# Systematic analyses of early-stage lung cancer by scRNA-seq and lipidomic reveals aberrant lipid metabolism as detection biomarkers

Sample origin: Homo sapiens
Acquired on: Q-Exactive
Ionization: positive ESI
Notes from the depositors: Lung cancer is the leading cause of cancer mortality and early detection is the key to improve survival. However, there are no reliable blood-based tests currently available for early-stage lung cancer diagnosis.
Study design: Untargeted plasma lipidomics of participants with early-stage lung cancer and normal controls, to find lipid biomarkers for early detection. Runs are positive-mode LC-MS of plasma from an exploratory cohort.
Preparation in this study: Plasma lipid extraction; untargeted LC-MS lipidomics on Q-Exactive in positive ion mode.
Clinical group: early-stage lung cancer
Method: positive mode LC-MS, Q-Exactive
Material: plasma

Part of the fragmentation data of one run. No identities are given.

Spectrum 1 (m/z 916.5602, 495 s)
86.0972:182 91.9321:222 125.0003:123 184.0740:999 185.0775:26 438.8902:22 631.2195:26 775.1729:24 848.5478:34

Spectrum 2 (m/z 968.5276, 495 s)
86.0972:270 91.9302:81 125.0005:125 184.0739:999 185.0772:21

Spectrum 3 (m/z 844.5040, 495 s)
60.0817:43 86.0972:292 91.9297:52 125.0002:159 184.0739:999 844.4993:135

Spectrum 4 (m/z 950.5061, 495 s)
71.0736:21 86.0972:265 91.9273:34 91.9337:58 125.0004:121 184.0739:999 185.0772:53 198.0889:39 950.5067:245

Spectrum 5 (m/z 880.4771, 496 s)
86.0972:199 91.9312:38 125.0004:126 184.0739:999 185.0774:45 880.4858:99

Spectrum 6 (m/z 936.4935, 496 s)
86.0972:221 91.9318:145 125.0003:149 125.0085:23 184.0739:999 185.0768:42 479.7551:22 634.3626:20 900.5187:22 936.4972:131

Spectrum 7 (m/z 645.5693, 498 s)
59.0612:109 73.0291:46 88.1128:999 91.9312:102

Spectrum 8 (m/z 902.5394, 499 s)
86.0971:189 91.9304:151 125.0004:126 150.9309:21 184.0740:999 185.0766:39 266.1537:23 332.1344:26 671.0024:24 688.5056:23 704.2612:25 735.7828:23 777.3533:31

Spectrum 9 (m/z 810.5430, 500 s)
59.0612:42 60.0815:45 86.0973:169 91.9295:23 125.0001:110 184.0739:999 185.0777:40 810.5387:94

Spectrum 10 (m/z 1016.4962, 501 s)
86.0972:260 91.9318:21 125.0002:135 184.0739:999 185.0773:68 198.0898:81 1016.4907:267

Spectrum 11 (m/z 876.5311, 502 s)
86.0974:165 91.9326:106 125.0003:116 184.0739:999 185.0774:22 876.5316:121

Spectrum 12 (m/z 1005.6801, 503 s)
71.0736:27 86.0972:404 91.9305:146 104.1074:26 125.0004:140 146.9817:81 184.0738:999 185.0767:63 298.1230:20 713.5323:264 714.5330:86 947.4287:25 960.5009:21 968.5381:22

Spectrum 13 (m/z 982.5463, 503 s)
71.0738:26 86.0973:231 91.9336:32 98.9848:26 125.0003:154 184.0739:999 185.0772:40 982.5602:102

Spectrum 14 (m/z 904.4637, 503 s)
71.0737:47 86.0973:300 91.9285:34 91.9344:24 95.0860:21 125.0004:114 146.9821:185 184.0740:999 185.0781:26 611.4666:142 612.4678:70 845.3863:48 904.4562:251

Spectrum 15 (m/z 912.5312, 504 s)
71.0736:42 81.0707:42 86.0973:481 91.9299:30 95.0865:23 104.1074:27 110.1292:21 125.0000:55 146.9818:230 184.0739:999 185.0771:44 186.0789:28 264.2617:24 268.7296:22 393.1627:26 489.1818:22 508.2647:26 606.8154:28 624.1784:26 657.5090:480 658.5115:117 693.4957:33 853.4442:92 912.5259:391

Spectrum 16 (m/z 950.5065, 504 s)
71.0735:34 86.0973:321 91.9281:24 91.9343:20 104.1076:25 125.0003:160 184.0739:999 185.0777:48 198.0896:45 892.5452:32 914.5396:42 950.5065:254

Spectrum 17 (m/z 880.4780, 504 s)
86.0973:174 91.9312:36 125.0002:102 184.0739:999 185.0770:44 880.4794:105

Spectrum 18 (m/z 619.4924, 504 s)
59.0614:117 73.0293:26 88.1127:19 91.9285:98 100.8662:14 275.8721:18 301.8549:17 331.0750:21 337.2386:35 339.2512:555 339.2890:27 340.2554:83 566.4771:18 619.4930:999

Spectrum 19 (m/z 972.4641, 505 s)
71.0737:27 86.0972:250 125.0003:154 184.0739:999 185.0773:69 936.4902:31 972.4645:155

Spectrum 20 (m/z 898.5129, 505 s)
67.0551:30 71.0736:35 86.0973:563 87.1008:36 91.9280:42 91.9327:58 125.0002:67 146.9826:218 184.0739:999 185.0771:61 403.6987:32 593.7974:36 643.4938:637 644.4960:165 679.4656:46 839.4311:75 898.5155:495

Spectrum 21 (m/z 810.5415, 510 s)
60.0817:38 86.0972:169 125.0004:86 184.0738:999 185.0778:30 340.3951:118 810.5424:99

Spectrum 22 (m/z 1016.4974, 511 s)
71.0739:24 86.0973:319 125.0006:125 184.0739:999 185.0774:59 198.0891:90 203.1079:59 259.1697:235 260.1728:59 725.5261:54 1016.4986:260

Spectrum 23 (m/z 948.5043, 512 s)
86.0972:266 91.9336:29 125.0003:139 184.0737:999 198.0898:36 912.5167:55 948.5087:214

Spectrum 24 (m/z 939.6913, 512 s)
71.0739:21 86.0973:275 91.9290:26 104.1075:26 125.0002:89 127.1120:67 184.0739:999 185.0775:25 327.2536:70 349.2364:60 469.3302:652 470.3329:110 493.3508:485 494.3513:107

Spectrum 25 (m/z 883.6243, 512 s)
86.0972:194 125.0002:112 184.0739:999 185.0775:79 327.2527:25 413.2675:137 493.3509:119

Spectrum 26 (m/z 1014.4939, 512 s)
71.0736:20 86.0972:266 125.0002:138 184.0740:999 185.0773:45 198.0904:26 203.1073:89 259.1700:368 260.1736:45 1014.4958:221

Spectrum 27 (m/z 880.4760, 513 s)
86.0972:169 91.9319:51 125.0004:122 184.0739:999 185.0773:30 327.2517:38 493.3496:110 494.3535:33 880.4775:114

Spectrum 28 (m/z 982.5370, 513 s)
86.0972:228 125.0003:125 184.0739:999 185.0767:42 198.0897:35 946.5673:48 982.5496:112

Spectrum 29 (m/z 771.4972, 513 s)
57.0708:88 59.9447:44 91.9300:550 127.1116:58 164.9209:230 184.0738:131 184.2038:55 277.3453:55 300.8974:74 301.1418:657 327.2528:95 349.2330:102 493.3512:999 494.3547:200 694.5300:60

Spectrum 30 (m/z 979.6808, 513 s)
71.0738:21 86.0971:211 91.9300:86 125.0002:131 184.0738:999 509.3251:307 510.3307:51

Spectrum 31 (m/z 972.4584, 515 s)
86.0972:289 91.9300:26 125.0002:145 184.0739:999 185.0777:75 972.4675:135

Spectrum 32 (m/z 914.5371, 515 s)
86.0972:211 91.9313:38 125.0003:102 161.8484:21 184.0738:999 185.0781:23 200.7755:20 391.9090:20 569.7560:21 846.5331:41 878.5625:25 910.9149:24 914.5273:39

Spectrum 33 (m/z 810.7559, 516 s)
57.0707:21 60.0815:24 71.0864:39 86.0973:113 91.9302:25 125.0003:69 184.0739:646 185.0769:24 340.3945:999 341.3984:147

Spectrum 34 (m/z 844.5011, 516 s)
60.0816:25 86.0972:218 91.9311:101 125.0002:115 184.0739:999 185.0767:23 844.4996:132

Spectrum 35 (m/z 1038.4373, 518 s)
86.0973:257 91.9305:43 125.0002:183 154.1161:25 184.0740:999 189.9425:30 404.4916:30 465.3207:27 471.8980:33

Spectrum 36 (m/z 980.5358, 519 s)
86.0973:225 125.0002:121 184.0739:999 185.0774:38 198.0900:31 509.3255:92 510.3267:42 944.5495:36 980.5394:141

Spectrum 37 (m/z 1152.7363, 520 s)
91.9309:161 163.0394:408 163.1117:27 184.0733:61 203.1078:190 217.1592:27 219.1022:583 219.1752:151 219.1951:20 220.1058:25 259.1698:999 260.1739:97 745.3831:22 911.4550:50 967.5128:24 1152.7360:171

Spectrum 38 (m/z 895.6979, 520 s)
86.0970:56 91.9288:26 91.9337:24 125.0004:21 184.0739:257 327.2529:27 349.2343:21 425.2165:29 425.3401:999 426.3424:199 493.3518:357 494.3538:56

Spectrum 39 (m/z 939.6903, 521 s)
86.0974:233 91.9276:48 91.9339:96 125.0006:123 127.1123:59 184.0740:999 185.0774:42 327.2554:140 329.1738:22 349.2362:81 469.3301:834 470.3326:196 493.3520:686 494.3566:138 532.5203:23

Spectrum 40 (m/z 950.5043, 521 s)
86.0972:241 91.9286:65 91.9349:25 125.0002:134 184.0739:999 185.0777:55 198.0894:71 914.5211:38 950.5107:171
